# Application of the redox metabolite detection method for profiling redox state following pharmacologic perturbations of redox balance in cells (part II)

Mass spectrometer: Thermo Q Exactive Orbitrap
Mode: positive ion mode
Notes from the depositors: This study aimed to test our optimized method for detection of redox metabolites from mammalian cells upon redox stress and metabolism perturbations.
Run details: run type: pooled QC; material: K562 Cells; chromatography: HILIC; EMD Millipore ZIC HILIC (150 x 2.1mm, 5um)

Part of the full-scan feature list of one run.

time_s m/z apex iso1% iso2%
571 298.096 4.4e6 11 -
571 355.067 4.2e6 13 -
571 250.093 1.7e6 12 -
573 106.050 8.0e6 - -
573 76.039 2.4e6 - -
575 216.063 5.2e6 - -
578 206.055 5.2e6 - -
578 389.121 2.4e6 - -
578 395.160 2.2e6 - -
578 582.210 1.9e6 - -
578 184.048 1.4e6 - -
580 339.107 6.2e6 11 -
580 184.062 4.4e6 - -
580 184.005 2.4e6 - -
580 184.086 2.3e6 - -
580 427.105 1.8e6 - -
580 184.044 1.8e6 - -
580 184.057 1.5e6 - -
582 184.073 1.9e9 5 1
582 367.138 3.0e8 11 2
582 550.205 1.1e7 18 -
582 185.070 6.0e6 - -
582 125.000 5.4e6 - -
582 156.042 1.8e6 - -
582 86.096 1.7e6 - -
584 148.060 1.3e8 5 1
584 130.050 2.8e7 - -
584 84.044 5.8e6 - -
584 102.055 4.5e6 - -
584 184.139 3.0e6 - -
584 98.984 1.7e6 - -
586 184.066 9.7e6 - -
586 176.055 3.6e6 - -
586 158.045 1.5e6 - -
588 184.083 8.2e6 - -
588 159.076 3.5e6 - -
588 184.008 1.8e6 - -
590 176.103 3.8e6 - -
590 710.116 1.6e6 28 -
593 688.133 1.0e7 27 11
